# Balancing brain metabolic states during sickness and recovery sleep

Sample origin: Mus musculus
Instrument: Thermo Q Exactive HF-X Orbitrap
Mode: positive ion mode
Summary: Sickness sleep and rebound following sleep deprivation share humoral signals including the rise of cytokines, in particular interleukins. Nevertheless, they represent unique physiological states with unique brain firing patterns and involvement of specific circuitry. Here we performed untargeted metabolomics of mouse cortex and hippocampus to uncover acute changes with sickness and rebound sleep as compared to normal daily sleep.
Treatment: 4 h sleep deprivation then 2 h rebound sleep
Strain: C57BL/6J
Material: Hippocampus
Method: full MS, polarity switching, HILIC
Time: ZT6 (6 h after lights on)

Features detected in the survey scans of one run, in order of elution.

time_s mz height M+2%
613 144.1019 2.8e6 -
613 212.0708 4.9e5 -
613 588.0859 4.6e5 -
614 112.0505 4.3e6 -
614 623.0307 6.1e5 -
614 116.1069 3.6e5 -
615 346.0405 9.1e5 -
615 219.1338 4.6e5 -
615 469.0489 4.1e5 -
615 134.0270 4.1e5 -
615 127.0753 3.4e5 -
615 507.0337 2.7e5 -
617 122.0811 3.2e6 -
617 268.1023 1.4e6 -
617 88.0215 4.6e5 -
618 245.0561 2.7e5 -
619 125.0709 1.5e6 -
619 191.0661 9.6e5 -
620 237.0156 1.7e6 -
620 140.9946 4.0e5 -
621 219.0051 3.3e6 -
621 243.0262 2.5e6 -
621 261.0367 1.4e6 -
621 273.0366 1.0e6 -
621 313.0290 8.9e5 -
621 225.0157 3.9e5 -
622 303.0471 2.1e6 -
622 176.9615 1.4e6 -
622 316.9038 4.6e5 -
622 343.0395 4.5e5 -
624 118.0861 6.2e6 -
624 88.1120 1.1e6 -
626 239.1388 3.1e6 -
626 584.0881 2.8e6 -
626 580.9725 1.0e6 -
626 589.0433 9.7e5 -
626 97.0283 9.0e5 -
626 426.9908 7.3e5 -
626 502.9856 5.3e5 -
626 665.0382 4.1e5 -
626 809.0107 2.7e5 -
629 88.0756 6.0e6 -
629 291.1294 2.0e6 -
629 262.0503 4.0e5 -
630 529.9843 1.3e6 -
630 346.1255 7.1e5 -
631 125.0709 1.5e6 -
631 529.9717 9.9e5 14
631 212.1019 5.5e5 -
631 567.9689 3.2e5 -
631 570.9983 2.9e5 -
631 627.9482 2.7e5 -
632 194.0845 4.7e6 -
632 871.0597 7.5e5 -
632 240.1420 4.0e5 -
632 302.0591 3.1e5 -
632 912.0040 2.8e5 -
634 152.0566 6.0e6 -
634 422.0353 2.1e6 -
634 427.0945 1.5e6 -
634 540.0286 1.0e6 -
634 727.1221 7.9e5 -
634 768.0662 7.2e5 -
634 683.9659 6.2e5 -
634 365.0618 2.9e5 -
635 386.0466 1.2e6 -
635 538.0827 6.3e5 -
635 442.0418 3.4e5 -
636 165.0879 2.2e6 -
636 212.0894 5.1e5 -
638 243.0738 1.4e6 -
639 372.5444 5.3e5 -
640 193.9977 3.8e6 -
640 242.6418 2.0e6 -
640 127.0389 1.5e6 -
640 133.0800 1.1e6 -
640 744.0818 9.4e5 -
640 207.0052 7.8e5 -
640 320.1084 3.3e5 -
641 278.0632 3.7e6 -
641 283.0186 3.1e6 -
641 225.0157 1.9e6 -
641 339.0139 5.7e5 -
641 298.9926 3.5e5 -
641 543.0478 3.3e5 -
643 98.9841 2.8e6 -
643 521.0661 1.6e6 -
643 205.1182 5.7e5 -
643 458.9822 5.1e5 -
643 234.0769 3.9e5 -
643 478.9566 3.5e5 -
643 360.1495 3.1e5 -
644 437.0003 3.1e6 -
644 263.0871 2.3e6 -
644 408.1608 2.1e6 -
644 343.0533 1.7e6 -
644 205.0025 5.9e5 -
644 375.1141 4.3e5 -
644 236.9377 2.9e5 -
645 194.0843 4.4e6 -
645 552.8443 1.4e6 -
645 404.0250 6.4e5 -
645 394.8907 6.3e5 -
645 612.9639 5.2e5 -
645 481.0615 5.1e5 -
645 254.9483 4.8e5 -
645 171.0764 3.0e5 -
646 84.0443 5.8e6 -
646 287.0870 2.5e6 -
646 102.0549 1.9e6 -
646 657.0250 9.6e5 -
646 241.0816 9.4e5 -
646 76.2730 8.8e5 -
646 158.0447 7.7e5 -
646 76.2737 6.5e5 -
646 136.0393 6.0e5 -
646 269.0764 5.9e5 -
646 306.0951 5.3e5 -
646 245.0766 4.9e5 -
646 550.8804 4.2e5 -
646 322.1238 3.6e5 -
646 154.0498 2.9e5 -
647 621.3174 1.2e6 -
647 621.1921 8.9e5 -
647 204.0266 6.8e5 -
647 140.9946 6.6e5 -
647 111.0804 2.7e5 -
648 187.0001 2.6e6 -
648 352.9195 2.4e6 -
648 125.0709 1.6e6 -
648 710.0765 1.2e6 -
648 362.9636 9.2e5 -
650 88.2322 6.1e6 -
650 415.9306 3.3e6 11
650 194.0189 3.0e6 -
650 176.9640 2.2e6 -
650 95.9966 2.0e6 -
650 239.9668 1.9e6 -
650 194.9946 1.7e6 -
650 194.0047 1.6e6 -
650 726.8309 1.5e6 -
650 392.9145 1.3e6 -
650 176.9835 1.2e6 -
650 621.5676 9.3e5 -
650 132.2228 8.7e5 -
650 176.2883 6.4e5 -
650 146.9803 5.9e5 -
650 78.3165 4.2e5 -
650 572.8149 4.0e5 -
650 721.6454 3.6e5 -
652 196.0019 5.0e6 -
652 195.0010 4.7e6 -
652 550.8681 4.6e6 7
652 88.2330 4.3e6 -
652 176.9770 4.3e6 -
652 193.9922 3.1e6 -
652 193.9764 3.1e6 -
652 374.9041 2.9e6 -
652 194.0029 2.8e6 -
652 176.9853 2.1e6 -
652 257.9773 2.0e6 -
652 176.9592 1.6e6 -
652 709.7903 9.9e5 -
652 710.3628 9.8e5 -
652 97.0049 7.5e5 -
652 621.8191 7.1e5 -
652 132.2244 7.1e5 -
652 194.0129 6.8e5 -
652 193.9822 5.3e5 -
652 354.8708 4.2e5 -
652 180.1593 4.0e5 -
652 183.1016 3.1e5 -
653 176.9507 4.2e6 -
653 193.9902 1.4e6 -
653 545.9249 1.2e6 -
653 238.0377 7.3e5 -
653 176.2887 6.9e5 -
653 376.9007 4.3e5 -
653 238.9588 4.3e5 -
653 351.0130 4.2e5 -
653 80.9731 3.9e5 -
653 193.2143 3.8e5 -
654 193.9929 3.4e6 -
654 352.9448 3.3e6 -
654 194.0016 3.3e6 -
654 176.9647 3.2e6 -
654 194.9816 2.3e6 -
654 352.9911 1.6e6 -
654 176.9795 1.3e6 -
654 177.6575 7.9e5 -
654 902.7949 4.9e5 -
654 90.0913 4.7e5 -
654 291.0819 4.2e5 -
654 194.7857 3.8e5 -
654 78.3171 3.7e5 -
654 78.9938 3.1e5 -
655 376.8926 2.4e6 -
655 552.8560 2.1e6 -
655 176.9782 1.9e6 -
655 140.0107 1.8e6 -
655 95.9959 1.1e6 -
655 721.8888 6.3e5 -
656 194.0206 2.2e6 -
656 176.9568 1.0e6 -
656 315.9413 6.4e5 -
656 177.0152 4.8e5 -
656 176.9429 4.8e5 -
656 544.4564 4.5e5 -
656 410.9456 3.5e5 -
656 371.9651 3.4e5 -
656 144.0655 2.8e5 -
657 613.1584 1.3e6 -
657 728.8207 7.8e5 -
657 213.0929 4.0e5 -
658 176.9531 5.2e6 -
658 193.9934 2.6e6 -
658 176.9815 1.1e6 -
658 308.0804 7.3e5 -
658 123.0402 5.7e5 -
658 241.1544 4.0e5 -
658 193.9854 3.8e5 -
659 193.9749 2.6e6 -
659 621.3165 9.8e5 -
659 176.9554 7.2e5 -
659 241.9644 3.6e5 -
660 393.9194 1.1e6 -
660 581.8093 4.4e5 -
660 165.0880 3.8e5 -
662 621.4426 1.5e6 -
663 373.5521 3.0e5 -
663 709.6464 2.9e5 -
664 126.1025 4.6e6 -
664 260.1965 3.2e6 -
664 263.0870 9.4e5 -
664 621.6929 4.4e5 -
664 176.9357 3.5e5 -
664 171.1490 2.9e5 -
665 104.0705 5.7e6 -
665 245.0766 3.8e5 -
666 659.8241 4.9e5 -
666 213.0941 4.2e5 -
666 249.0716 3.8e5 -
666 176.2886 3.4e5 -
667 176.9906 4.8e6 -
667 104.1069 3.8e6 -
667 709.9329 1.2e6 -
667 109.0760 1.1e6 -
667 101.0709 3.2e5 -
667 158.0447 2.7e5 -
668 104.0705 6.0e6 -
668 176.9667 3.4e6 -
668 114.0661 2.9e6 -
668 710.2196 7.9e5 -
668 156.0767 4.1e5 -
669 176.9522 4.0e6 -
669 904.7706 2.8e5 -
672 352.9473 1.1e6 -
673 128.1069 3.2e6 -
673 205.1545 1.2e6 -
673 164.0667 2.7e5 -
674 188.1154 1.4e6 -
674 213.0934 3.7e5 -
674 193.9817 3.2e5 -
674 828.0875 3.0e5 -
675 276.1955 6.4e5 -
675 95.9965 6.0e5 -
675 105.1036 5.5e5 -
675 259.0210 4.2e5 -
675 176.2885 2.8e5 -
676 235.9662 5.9e5 -
677 98.9841 3.8e6 -
677 354.9139 3.6e5 -
677 89.0596 3.5e5 -
678 105.1040 8.3e5 -
679 444.0309 1.8e6 -
679 212.1199 4.6e5 -
679 105.0739 4.0e5 -
679 619.9947 3.9e5 -
679 213.0945 3.6e5 -
679 177.0140 2.7e5 -
681 212.0888 4.7e5 -
682 210.0606 4.5e6 -
682 104.1047 2.1e6 -
683 98.9841 2.7e6 -
683 621.5679 4.6e5 -
683 621.0663 2.9e5 -
684 659.7457 5.3e5 -
684 172.0967 3.2e5 -
685 129.0181 8.8e5 -
685 139.0024 8.5e5 -
685 176.9638 7.8e5 -
685 193.0342 3.2e5 -
685 193.9888 3.0e5 -
686 104.0705 5.4e6 -
686 147.0286 5.9e5 -
686 95.9965 5.1e5 -
686 111.0075 2.8e5 -
687 122.0712 2.7e5 -
688 195.9769 6.2e5 -
688 176.9833 4.9e5 -
691 124.0869 2.4e6 -
691 265.1114 6.6e5 -
691 74.0963 6.5e5 -
691 212.0709 3.7e5 -
691 714.5590 2.7e5 -
692 132.1018 2.6e6 -
692 614.7714 4.9e5 -
692 406.1448 4.8e5 -
692 207.0050 3.4e5 -
693 341.0029 6.2e6 -
693 516.9666 2.5e6 -
693 692.9302 7.7e5 -
693 352.9471 6.1e5 -
693 127.0389 5.1e5 -
693 868.8937 3.5e5 -
694 193.9927 8.7e5 -
694 119.0896 4.3e5 -
694 224.0764 2.9e5 -
695 104.0705 6.2e6 -
695 212.0900 5.5e5 -
696 333.9402 7.9e5 -
696 492.8775 3.4e5 -
697 316.9136 5.4e5 -
697 306.0748 3.5e5 -
698 124.0968 2.3e6 -
698 176.9901 2.1e6 -
698 414.8618 4.7e5 -
698 259.9662 4.4e5 -
698 119.0855 3.1e5 -
700 195.1226 3.6e5 -
701 95.9966 4.9e5 -
702 175.1441 1.1e6 -
702 353.0024 5.7e5 -
702 371.0133 2.9e5 -
703 464.0808 3.8e6 -
703 98.9841 2.5e6 -
704 176.9519 2.1e6 -
704 193.9749 7.2e5 -
704 176.9783 6.5e5 -
704 176.9807 5.2e5 -
704 610.1838 3.2e5 -
704 178.1335 3.2e5 -
705 176.9670 1.6e6 -
705 352.9474 7.3e5 -
705 152.0705 6.3e5 -
705 621.3175 5.2e5 -
705 212.1009 4.7e5 -
706 352.9231 6.6e5 -
706 212.0902 3.6e5 -
706 424.1014 2.8e5 -
706 714.6419 2.8e5 -
707 217.1069 2.8e6 -
707 135.1015 2.8e6 -
707 352.9892 4.8e5 -
708 98.9841 2.8e6 -
708 456.8496 3.7e5 -
710 194.0844 4.0e6 -
710 114.0662 3.2e6 -
710 122.0811 2.7e6 -
710 176.9522 1.9e6 -
710 321.9123 1.0e6 17
710 275.9430 6.3e5 -
711 176.9882 7.5e5 -
711 258.9166 4.3e5 -
711 434.8803 3.2e5 -
711 632.8133 3.1e5 -
712 176.9532 1.5e6 -
713 203.1501 2.3e6 -
713 397.9201 5.1e5 -
714 98.9841 2.0e6 -
714 176.9908 1.8e6 -
715 194.0030 6.3e5 -
715 406.1450 6.0e5 -
715 334.9241 4.6e5 -
715 212.1203 4.6e5 -
716 193.9931 6.2e5 -
717 132.1018 2.2e6 -
719 523.9974 5.1e5 -
719 358.0295 3.7e5 -
720 341.0030 1.9e6 -
720 516.9667 7.3e5 -
720 692.9304 4.6e5 -
721 124.0968 2.2e6 -
721 98.9841 2.0e6 -
721 212.0892 4.1e5 -
722 238.0239 4.8e5 -
722 413.9874 3.7e5 -
723 176.9530 1.2e6 -
725 128.1069 2.4e6 -
726 176.9903 1.4e6 -
726 194.0197 5.1e5 -
726 352.9885 4.0e5 -
726 212.1200 3.7e5 -
730 132.1019 2.2e6 -
730 510.8881 2.9e5 -
731 352.9476 5.7e5 -
733 176.9516 1.2e6 -
733 193.9753 4.7e5 -
733 84.0808 4.3e5 -
734 98.9841 2.1e6 -
